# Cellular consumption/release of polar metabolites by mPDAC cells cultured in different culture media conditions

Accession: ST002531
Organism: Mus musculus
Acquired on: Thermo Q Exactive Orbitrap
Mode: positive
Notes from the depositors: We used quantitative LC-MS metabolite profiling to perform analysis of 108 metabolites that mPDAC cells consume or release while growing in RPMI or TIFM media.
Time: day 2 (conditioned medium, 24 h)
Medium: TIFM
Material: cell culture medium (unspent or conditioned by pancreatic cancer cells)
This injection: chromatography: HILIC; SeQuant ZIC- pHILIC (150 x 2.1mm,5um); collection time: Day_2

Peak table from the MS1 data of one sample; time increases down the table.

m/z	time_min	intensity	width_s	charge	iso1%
222.113	14.86	7.3e4	65	-	-
162.562	14.86	5.7e4	10	-	-
159.514	14.88	1.3e5	13	-	-
234.918	14.88	7.4e4	17	-	-
76.031	14.88	6.9e4	7	-	-
96.045	14.88	3.7e4	11	-	-
192.160	14.88	3.7e4	19	-	-
423.999	14.90	1.2e5	8	-	-
212.106	14.90	9.3e4	12	-	-
261.161	14.90	4.3e4	16	-	-
181.205	14.92	1.2e5	11	-	-
188.445	14.92	6.3e4	10	-	-
221.018	14.92	5.6e4	14	-	-
205.905	14.92	4.6e4	10	-	-
469.812	14.92	4.3e4	14	-	-
375.938	14.96	8.3e4	101	-	-
274.937	14.96	4.9e4	21	-	-
165.068	14.96	4.2e4	22	-	-
169.142	14.96	4.1e4	8	-	-
400.888	14.98	1.5e5	114	-	-
186.945	14.98	7.6e4	94	-	-
326.197	14.98	5.7e4	97	-	-
97.992	14.98	4.7e4	19	-	-
212.085	15.00	7.2e4	60	-	-
181.170	15.00	5.6e4	12	-	-
553.846	15.04	4.2e4	8	-	-
278.249	15.06	4.0e4	22	-	-
178.123	15.08	1.3e5	96	-	-
182.146	15.10	9.4e4	11	-	-
189.135	15.10	6.1e4	17	-	-
122.082	15.10	3.9e4	25	-	-
201.160	15.14	7.1e4	102	-	-
139.051	15.14	6.0e4	48	-	-
104.067	15.16	4.0e4	13	-	-
134.101	15.33	4.6e4	53	-	-
212.087	15.35	6.0e4	26	-	-
259.171	15.37	7.0e4	29	-	-
138.059	15.41	3.9e4	43	-	-
181.133	15.47	5.6e4	10	-	-
396.916	15.55	4.5e4	95	-	-
159.513	15.55	4.0e4	39	-	-
213.095	15.79	4.7e4	21	-	-
274.960	15.85	8.6e4	21	-	-
262.889	15.85	7.8e4	19	-	-
279.916	15.85	4.9e4	21	-	-
325.897	15.85	4.1e4	17	-	-
257.934	15.87	2.2e5	21	-	-
284.871	15.87	5.9e4	17	-	-
424.009	15.93	3.9e4	11	-	-
337.900	15.95	6.2e4	17	-	-
159.514	15.99	4.0e4	11	-	-
261.122	16.05	5.4e5	91	-	-
302.148	16.10	1.2e5	88	-	-
316.189	16.10	1.2e5	80	-	-
172.097	16.22	8.5e4	110	-	-
335.159	16.26	6.0e4	71	-	-
351.938	16.28	1.4e5	113	-	-
139.051	16.32	5.1e4	51	-	-
346.983	16.34	9.8e4	97	-	-
418.894	16.34	8.5e4	110	-	-
186.088	16.36	1.3e5	38	-	-
374.904	16.38	8.2e4	96	-	-
193.095	16.38	6.0e4	78	-	-
262.125	16.42	7.5e4	92	-	-
352.972	16.42	3.7e4	45	-	-
143.040	16.44	2.4e5	91	-	-
250.995	16.44	5.7e4	45	-	-
405.201	16.44	5.6e4	97	-	-
128.954	16.46	5.2e5	207	-	-
